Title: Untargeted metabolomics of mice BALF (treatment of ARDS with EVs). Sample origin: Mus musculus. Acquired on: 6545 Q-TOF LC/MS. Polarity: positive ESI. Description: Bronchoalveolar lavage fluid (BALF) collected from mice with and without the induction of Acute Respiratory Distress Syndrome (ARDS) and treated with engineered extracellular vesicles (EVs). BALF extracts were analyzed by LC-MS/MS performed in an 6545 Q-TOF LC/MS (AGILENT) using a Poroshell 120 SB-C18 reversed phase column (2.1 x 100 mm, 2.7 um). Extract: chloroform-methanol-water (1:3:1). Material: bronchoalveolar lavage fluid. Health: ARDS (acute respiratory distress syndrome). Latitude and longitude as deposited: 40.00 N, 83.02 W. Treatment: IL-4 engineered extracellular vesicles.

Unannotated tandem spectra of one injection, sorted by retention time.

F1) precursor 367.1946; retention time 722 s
134.0879  7
212.1322  27
221.1399  16
265.1705  24
324.1772  21
332.2122  11
353.2157  10
355.8127  7
356.1570  27
367.1973  999

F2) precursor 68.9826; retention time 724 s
58.9612  999

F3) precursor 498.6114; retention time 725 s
107.0077  515
111.0408  370
177.1129  369
243.1559  523
257.8008  999
406.6647  424
465.3983  422
494.2914  812
496.2740  402

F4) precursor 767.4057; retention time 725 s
744.3995  121
744.9058  38
745.4043  18
748.6299  20
762.4589  6
764.2976  20
764.3832  5
765.4383  20
767.4055  999

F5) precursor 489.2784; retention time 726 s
177.1130  12
188.1081  15
233.7935  23
263.1346  17
277.8152  19
453.9139  15
481.2552  13
483.9579  40
484.2911  12
489.2786  999

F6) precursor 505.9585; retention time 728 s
89.0598  14
187.0956  8
210.1161  7
276.1559  8
462.2682  9
476.9348  14
498.6086  7
499.2725  7
499.5783  7
505.9580  999

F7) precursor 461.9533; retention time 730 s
124.0811  27
133.0883  24
146.0894  15
177.1128  52
199.1275  36
221.1419  65
243.1507  18
265.1664  54
287.1754  20
461.9530  999

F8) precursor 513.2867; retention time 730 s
133.0889  9
175.0546  9
345.8654  5
346.0462  7
404.1756  7
429.0690  10
483.9593  8
489.9400  7
513.2850  999

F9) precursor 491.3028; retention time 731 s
89.0613  17
133.0856  27
177.1144  15
199.1287  19
221.1401  27
243.1552  46
265.1667  34
287.1805  16
353.2213  10
491.3040  999

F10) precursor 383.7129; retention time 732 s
89.0592  20
176.0945  26
188.1025  31
263.1456  33
302.1550  24
324.1582  32
379.4553  23
379.9661  38
381.1982  22
383.7124  999

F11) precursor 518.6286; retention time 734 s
177.1104  8
232.1302  7
285.1412  9
353.2206  14
439.2508  14
439.4757  7
454.2478  7
498.9644  23
513.3032  9
518.6288  999

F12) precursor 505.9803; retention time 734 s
133.0863  24
199.1259  24
221.1397  15
243.1520  14
265.1672  22
287.1781  18
309.1944  12
441.7672  9
463.2770  9
505.9797  999

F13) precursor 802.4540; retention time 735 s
752.5421  9
793.7468  9
795.9982  8
798.9307  9
800.0517  9
800.1750  10
800.5817  8
800.8273  8
800.9359  10
802.4575  999

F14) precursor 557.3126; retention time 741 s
90.0633  11
117.0929  7
195.0586  6
513.6027  7
538.9724  9
542.6230  15
550.6353  6
555.5273  7
557.3136  999

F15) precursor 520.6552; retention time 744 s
89.0599  17
133.0876  35
177.1124  27
221.1391  23
243.1534  27
265.1618  15
287.1785  12
338.8745  14
353.2165  10
520.6550  999

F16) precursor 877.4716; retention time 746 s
841.8874  26
854.4670  115
854.9678  34
855.1152  17
861.4005  9
872.2605  26
873.8154  18
874.1178  13
875.9625  26
877.4698  999

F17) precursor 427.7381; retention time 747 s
166.0884  20
177.1096  15
190.0944  20
214.1131  15
264.1357  12
413.0005  24
418.7536  15
423.7560  39
423.9953  18
427.7373  999

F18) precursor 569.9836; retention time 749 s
124.0783  22
182.1970  18
243.1521  19
534.3282  15
541.3436  16
550.0010  29
550.3390  19
559.3142  17
564.6702  19
569.9822  999

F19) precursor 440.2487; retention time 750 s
145.0789  19
177.1168  18
232.1288  21
243.1521  17
254.1437  20
309.1994  13
390.2198  14
430.8156  21
434.9802  20
440.2487  999

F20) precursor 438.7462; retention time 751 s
80.0559  330
89.0605  999
131.0591  238
133.0855  325
144.0733  165
146.0682  329
177.1104  109
192.0998  111
196.0867  220
218.0981  129

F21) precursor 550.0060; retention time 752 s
131.0720  16
133.0861  31
155.1015  18
190.1195  15
199.1283  14
221.1402  52
243.1591  29
265.1668  44
287.9567  15
550.0056  999

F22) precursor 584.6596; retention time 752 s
73.0646  19
133.0854  20
505.5935  15
563.1631  12
564.6761  41
565.0048  44
565.3488  14
579.3474  27
579.6763  22
584.6592  999

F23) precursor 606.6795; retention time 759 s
133.1021  21
177.1161  18
283.1786  20
292.8448  31
322.1917  22
468.9488  26
584.9919  24
587.3566  25
605.0095  32
606.6808  999

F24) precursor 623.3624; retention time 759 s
89.0599  19
166.0928  12
232.1319  18
254.1440  12
309.1710  12
515.2798  11
543.9744  13
558.6591  12
621.1985  13
623.3624  999

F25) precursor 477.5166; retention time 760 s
67.0155  42
73.0310  37
89.0605  180
133.0862  102
144.0762  41
166.0919  54
177.1106  43
233.0707  39
462.2540  37
477.5119  999

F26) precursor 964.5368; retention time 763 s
279.1158  8
671.6133  10
829.8905  17
956.0911  21
958.9716  14
960.6235  11
961.2787  18
961.7917  20
962.9914  17
964.5364  999

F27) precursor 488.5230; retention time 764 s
89.0608  235
131.0668  33
133.0874  128
166.0892  41
177.1108  91
188.0996  48
196.0874  50
197.0916  52
477.7582  33
488.5190  999

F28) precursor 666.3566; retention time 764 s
483.6695  23
562.5071  15
644.8016  24
650.6255  14
650.6851  185
651.0206  167
651.3549  107
651.6840  36
663.8375  16
666.3557  999

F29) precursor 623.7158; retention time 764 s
89.0589  17
133.0854  24
155.0961  13
156.0984  14
199.1272  29
309.1987  16
353.2249  17
397.2497  16
594.0148  12
623.7154  999

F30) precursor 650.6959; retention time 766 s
175.0881  23
462.2742  26
568.3306  26
629.0123  27
629.3366  37
630.7134  63
631.0399  26
641.9423  25
648.7593  28
650.6995  999

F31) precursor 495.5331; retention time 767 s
133.0878  21
188.1026  25
221.1431  17
345.2146  17
463.3210  20
483.2596  18
483.5040  24
484.2698  26
490.7675  26
495.5364  999

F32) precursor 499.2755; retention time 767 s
67.0156  74
73.0644  51
89.0604  167
133.0876  207
144.0775  76
177.1127  64
188.1029  59
210.1175  58
488.5106  44
499.2739  999

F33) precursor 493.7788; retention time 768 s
221.1363  28
236.1248  32
243.1534  36
285.8503  24
344.8831  24
479.2832  24
489.8045  179
490.0523  163
490.2974  61
493.7768  999

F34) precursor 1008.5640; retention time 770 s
643.9402  8
986.5423  11
997.6796  20
999.5365  6
1005.6015  19
1006.8474  18
1008.5629  999

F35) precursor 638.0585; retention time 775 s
113.0624  45
133.0852  58
146.0962  28
221.1438  49
375.2299  24
529.3149  26
609.0456  27
623.7069  27
636.1884  97
638.0571  999

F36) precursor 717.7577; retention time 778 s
188.1016  19
696.3878  23
698.6472  19
702.4254  19
710.5219  19
711.7444  78
712.4620  20
714.1252  20
714.5848  20
717.7582  999

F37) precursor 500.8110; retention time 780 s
58.0400  26
133.0854  27
199.1291  24
221.1402  55
239.1440  24
243.1543  26
279.8371  43
468.3245  44
494.2821  36
500.8100  999

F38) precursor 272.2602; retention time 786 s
69.0693  177
84.9593  91
88.0751  134
106.0844  130
144.0697  98
195.1390  199
209.0643  64
254.2517  58
255.1601  149
272.2612  999

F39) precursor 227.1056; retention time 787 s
75.0103  246
84.9594  682
90.9757  298
162.9391  255
167.0191  670
174.9653  256
176.9592  999
180.9931  545
194.9382  556
197.0295  360

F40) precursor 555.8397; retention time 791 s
73.0291  42
73.0639  37
133.0826  32
178.1128  53
221.1375  67
243.1476  48
320.1833  33
483.2610  34
522.8042  36
555.8399  999

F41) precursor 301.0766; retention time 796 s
58.0642  674
69.0703  400
74.0945  306
97.0643  378
125.0070  216
200.8900  245
204.8889  307
216.9762  164
232.9559  222
301.0795  999

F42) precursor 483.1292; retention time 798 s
73.0293  59
123.0412  39
133.0838  42
152.0608  101
183.9996  57
303.1165  41
378.0154  43
418.8642  41
451.2014  53
483.1254  999

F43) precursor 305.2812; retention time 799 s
57.0358  414
69.0686  528
81.0695  453
175.1493  454
190.0027  485
193.1594  896
211.1659  361
242.2106  999
242.9812  587
286.8920  399

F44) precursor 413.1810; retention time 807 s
69.0334  450
105.0699  999
113.0366  151
121.0640  186
171.0055  430
189.0165  397
301.1439  598
302.1506  110
305.1426  105
413.1822  151

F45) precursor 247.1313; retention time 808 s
84.9596  999
123.0316  520
129.0047  292
136.9335  212
140.9157  581
169.0879  251
183.0679  699
203.2188  295
204.9802  224
247.1314  400

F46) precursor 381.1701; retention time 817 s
81.0346  174
181.0822  126
210.1565  97
285.0775  94
317.8799  88
317.9926  122
333.0489  227
348.9676  104
363.1946  101
381.1688  999

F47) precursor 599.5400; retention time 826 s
281.2692  47
282.2619  999
300.2729  115
326.2701  79
326.2852  78
581.5267  86
599.5471  110

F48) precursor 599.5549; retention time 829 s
89.0591  287
102.0684  128
221.1386  84
282.2612  999
283.2615  72
300.2756  77
300.2931  76
326.2871  341
441.1465  75
599.5527  816

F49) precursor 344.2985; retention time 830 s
83.0486  100
97.9664  51
115.0571  76
256.2666  999
280.0304  77
296.9904  56
298.2368  61
319.0642  77
326.2889  424
344.3020  781

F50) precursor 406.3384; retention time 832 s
146.1184  63
256.2640  399
300.2911  999
301.2946  120
315.9111  47
344.3041  435
387.3105  45
388.3234  207

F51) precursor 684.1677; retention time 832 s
210.1218  43
521.1435  172
594.1695  335
595.1740  62
638.1627  999
639.1636  103
684.1744  41

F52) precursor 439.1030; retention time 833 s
196.0852  232
246.0055  106
319.0606  137
321.0182  197
361.1318  93
375.1558  104
384.9287  177
388.8681  140
404.7876  193
439.1026  999

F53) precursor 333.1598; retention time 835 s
55.0526  220
125.0196  160
202.9998  219
255.1080  226
259.0941  184
266.1145  330
271.1382  999
277.0734  655
277.1005  204
289.1472  160

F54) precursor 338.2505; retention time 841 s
97.0641  91
170.0630  99
171.9142  70
183.0061  67
199.0684  77
216.9416  74
228.9637  96
260.0150  79
321.2424  80
338.2483  999

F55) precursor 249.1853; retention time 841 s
110.9742  297
122.9398  523
142.9160  359
156.9545  999
157.9673  300
159.9950  175
173.0473  217
173.9207  351
199.9491  515
202.9093  407

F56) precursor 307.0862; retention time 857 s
58.9600  86
123.0827  95
160.9913  999
178.9974  113
205.0218  129
211.2098  52
212.9211  64
251.0242  595
256.9261  57
275.1667  74

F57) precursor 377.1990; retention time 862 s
86.0944  59
109.0984  77
169.0149  63
176.0603  93
277.2030  100
289.2106  69
297.2273  89
345.1097  71
359.2218  95
377.1965  999

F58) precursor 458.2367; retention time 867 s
119.0848  95
324.1145  36
422.2369  44
435.0932  32
438.9993  29
441.2106  498
441.2751  61
442.2326  34
449.6628  35
458.2373  999

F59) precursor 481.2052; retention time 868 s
116.8832  112
174.0757  132
317.1418  276
327.1530  151
347.1296  303
380.8613  116
402.9321  131
435.2081  347
463.1915  999
481.2057  868

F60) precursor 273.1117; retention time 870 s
59.0506  390
73.0278  573
82.9450  528
90.9774  479
95.0479  764
168.9529  440
177.1235  387
195.0716  999
212.9713  480
224.0956  609

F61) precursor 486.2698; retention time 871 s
133.0866  131
146.0925  98
391.7215  94
419.2643  88
472.6976  103
472.8580  107
474.5229  105
481.7455  93
482.0051  104
486.2718  999

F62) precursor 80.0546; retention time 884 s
58.0405  999
73.0277  733

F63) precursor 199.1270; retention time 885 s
80.0552  381
84.9612  98
89.0586  306
111.1192  138
133.0859  269
146.0943  167
167.1067  148
177.1147  492
181.0072  133
199.1264  999

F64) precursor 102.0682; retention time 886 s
58.0210  45
58.0410  165
69.9846  209
73.0284  999
80.0542  105

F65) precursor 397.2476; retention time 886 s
133.0862  323
221.1382  482
243.1524  359
265.1666  572
279.8417  221
309.1918  482
323.8695  365
353.2179  389
386.2226  210
397.2463  999

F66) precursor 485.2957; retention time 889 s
133.0866  195
243.1519  167
264.8436  121
279.8406  137
309.1925  127
318.7915  119
397.2479  128
468.5430  119
483.6918  128
485.2973  999

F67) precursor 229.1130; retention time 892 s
80.9462  54
118.9191  131
125.0532  247
196.9627  45
197.0867  999
210.9788  99
211.1630  75
212.9196  284
213.1128  60
229.1121  514

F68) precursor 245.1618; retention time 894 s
137.1145  304
154.1310  508
181.1104  318
191.1800  541
210.1900  264
213.0229  658
213.1085  580
213.1340  999
227.0383  391
245.1604  976

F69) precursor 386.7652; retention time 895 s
135.0822  111
191.1443  58
257.1534  120
258.1548  47
266.1608  46
276.1528  42
299.1780  48
313.2145  61
360.7996  44
386.7632  999

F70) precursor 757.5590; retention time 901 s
80.9478  18
292.8482  47
303.9212  43
486.3025  24
617.3635  22
678.8392  26
739.4037  24
753.1961  36
754.9081  22
757.5554  999

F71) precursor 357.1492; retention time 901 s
135.0802  29
277.2555  17
325.1653  12
326.1690  15
335.6912  51
339.1940  16
341.0095  24
341.1093  30
347.6907  18
357.1499  999

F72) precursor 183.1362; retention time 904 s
71.0506  999
71.0744  111
71.0875  42
79.9808  90
100.9531  411
102.9239  186
125.1086  647
150.9763  127
152.9990  256
168.9686  366

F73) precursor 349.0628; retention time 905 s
95.0875  924
107.0481  879
143.0809  447
218.9119  704
237.0734  588
299.1466  450
312.9625  747
329.1539  464
332.2220  567
349.0629  999

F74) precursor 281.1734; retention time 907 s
79.0534  550
88.9773  735
123.1208  923
127.0737  430
182.9349  600
202.1678  999
230.9842  855
245.1287  744
261.9796  505
263.1428  472

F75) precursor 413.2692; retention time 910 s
86.0957  86
90.0621  63
133.0641  66
171.0057  165
172.0091  60
189.0129  114
291.1331  43
301.1431  232
347.2263  46
413.2675  999

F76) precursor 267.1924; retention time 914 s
81.0713  248
83.0877  999
123.1183  673
152.1408  275
190.9557  399
215.1777  412
216.9366  290
230.9553  357
235.1638  487
248.9953  388

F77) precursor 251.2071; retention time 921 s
121.0628  7
125.1304  31
127.1126  8
218.9105  47
218.9718  26
219.0111  73
219.1311  5
220.1870  12
232.8774  27
251.2089  999

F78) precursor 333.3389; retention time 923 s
58.0657  50
91.0550  120
92.0585  56
240.2695  63
241.2742  135
333.3373  999

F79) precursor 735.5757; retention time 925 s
184.0745  999
185.0789  105
735.5747  100

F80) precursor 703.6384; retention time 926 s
133.0849  149
184.0726  250
333.3327  156
501.0256  103
565.9054  132
680.3008  150
687.4127  80
695.9651  42
700.8325  49
703.6326  999

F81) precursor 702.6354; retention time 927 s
80.0488  54
86.0943  110
89.0603  157
184.0748  999
279.2647  68
332.3327  186
333.3385  146
339.2858  86
498.2501  59
543.3604  77

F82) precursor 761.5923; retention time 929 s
124.9995  59
184.0740  999
185.0775  162
761.5929  152

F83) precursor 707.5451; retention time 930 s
104.1084  55
184.0746  999
185.0772  125
365.1381  508

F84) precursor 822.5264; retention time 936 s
86.0966  250
133.0851  112
134.0891  146
177.1115  111
221.1204  147
478.3285  213
571.4724  268
695.4651  259
754.5396  999
755.5392  197

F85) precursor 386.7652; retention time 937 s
86.0967  302
87.1013  63
97.0987  56
168.9433  42
293.1801  193
294.1823  99
295.1964  999
296.1972  200

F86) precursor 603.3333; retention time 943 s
146.9793  53
255.1492  42
291.1952  230
291.2319  655
292.2322  86
325.2377  43
335.1270  999
336.1338  71

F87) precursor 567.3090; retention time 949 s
103.0025  18
113.1481  21
289.1582  102
289.2140  26
301.1435  221
371.2321  40
535.1187  40
543.7409  99
549.5778  33
567.3101  999

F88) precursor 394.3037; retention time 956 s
277.1974  27
309.1522  23
344.8260  20
377.7686  199
378.2711  159
378.7730  327
378.9794  22
379.2758  104
394.3028  999

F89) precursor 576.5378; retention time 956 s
57.0733  643
61.0830  815
149.0581  999
193.0483  535
348.6570  721
351.1723  623
399.0717  644
425.2750  709
478.3366  597
518.3018  933

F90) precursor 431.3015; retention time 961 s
85.1005  64
119.0510  42
161.0070  42
165.0930  91
205.1236  43
292.1310  44
335.1562  201
344.0917  70
367.1844  40
431.3023  999

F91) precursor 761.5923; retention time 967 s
184.0746  999
185.0767  102
761.5922  145

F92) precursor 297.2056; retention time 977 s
57.0708  999
95.0472  460
127.0739  372
139.0156  294
140.0745  262
157.8966  326
213.0781  402
261.2168  260
279.2277  377
297.2037  966

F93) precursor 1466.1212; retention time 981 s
184.0744  733
706.5413  48
732.5574  356
733.5592  66
734.5730  338
760.5917  34
1425.8345  53
1466.1213  999

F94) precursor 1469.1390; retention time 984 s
104.1076  41
184.0747  723
185.0783  45
199.0938  50
734.5696  394
735.5767  366
736.5793  84
1176.7950  36
1342.4213  65
1469.1383  999

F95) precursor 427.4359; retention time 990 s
58.0622  32
315.1813  43
339.3442  155
357.3530  18
394.8031  23
395.0104  13
395.4081  125
411.7571  12
412.2586  36
427.4352  999

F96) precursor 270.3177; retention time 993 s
57.0704  916
71.0863  999
85.1019  215
270.3185  792

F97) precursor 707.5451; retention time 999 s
184.0745  999
185.0780  204
707.5472  103

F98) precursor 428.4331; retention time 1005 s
339.3451  30
340.3477  52
395.2735  46
395.8755  25
396.4155  116
397.1333  51
411.7611  61
412.7632  77
413.2209  29
428.4370  999

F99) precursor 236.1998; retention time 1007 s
236.1976  999
236.2490  26

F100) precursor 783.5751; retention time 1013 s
86.0974  68
146.9830  71
184.0750  999
185.0778  160
578.5228  44
600.5068  98
724.4980  54
783.5732  259

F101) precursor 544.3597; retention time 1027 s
59.0483  46
60.0554  44
60.0811  999
133.1000  193
171.1037  40
184.0747  749
189.1141  92

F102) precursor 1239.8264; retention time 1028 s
648.9512  13
754.5382  82
755.5435  213
756.5472  35
757.5491  9
782.6597  11
1239.8264  999

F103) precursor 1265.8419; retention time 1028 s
400.2904  9
721.5541  13
722.4692  14
755.5346  19
757.6376  23
780.5518  154
781.5596  146
782.5626  38
783.8462  10
1265.8428  999

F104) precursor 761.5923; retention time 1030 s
184.0747  999
185.0767  144
761.5895  128

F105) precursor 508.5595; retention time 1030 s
81.0298  21
97.0991  42
112.0381  13
184.0746  92
265.2529  21
269.3054  33
297.2434  23
431.1144  28
483.8630  17
508.5588  999

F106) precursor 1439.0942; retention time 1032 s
184.0745  913
185.0775  37
706.5405  319
707.5455  221
708.5479  37
732.5538  227
733.5630  174
734.5722  107
746.5633  42
1439.0936  999

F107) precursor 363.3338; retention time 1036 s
89.0599  219
133.0830  103
141.0188  43
151.0965  19
183.0023  60
195.1229  64
249.1334  12
279.1831  28
363.3369  999

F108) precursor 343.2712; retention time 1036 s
58.0746  71
71.0841  42
130.1595  295
131.1635  288
132.1663  56
192.1310  43
279.2188  999
280.2158  41
297.2251  78

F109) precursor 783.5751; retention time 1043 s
124.9998  64
184.0749  999
185.0780  105
600.5076  49
724.4993  60
783.5779  194

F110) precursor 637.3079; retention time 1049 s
83.0488  69
337.0233  40
393.0898  125
525.1823  245
581.2444  999
582.2402  64
637.3085  490

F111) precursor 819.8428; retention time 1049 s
186.2199  54
268.2969  65
341.3547  999
342.3553  61
479.4969  895
480.4980  125

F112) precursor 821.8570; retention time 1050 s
341.3543  734
342.3587  199
343.3608  50
480.4946  78
481.5096  999
482.5143  108

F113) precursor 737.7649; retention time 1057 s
130.1603  105
184.0739  588
185.0771  328
186.0775  288
186.2206  68
187.0793  65
341.3549  999
369.3868  331
370.3873  71
397.4168  790

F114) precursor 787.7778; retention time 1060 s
184.0746  180
391.3691  846
392.3736  41
419.3997  999

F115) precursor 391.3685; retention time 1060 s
57.0708  74
184.0713  70
192.9608  107
251.1878  48
280.2206  54
303.2185  76
304.2206  46
304.2397  73
327.2237  43
391.3671  999

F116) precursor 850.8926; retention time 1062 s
186.2198  107
369.3861  999
370.3905  676
397.4153  177
398.4173  221
453.4775  238
454.4818  160
481.5117  775
482.5167  822
782.5712  75

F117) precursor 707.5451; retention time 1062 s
184.0747  999
185.0788  145
707.5398  104

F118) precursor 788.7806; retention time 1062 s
95.0847  59
146.1070  46
184.0768  155
391.3670  561
392.3714  660
419.3990  623
420.4016  999
660.9498  40
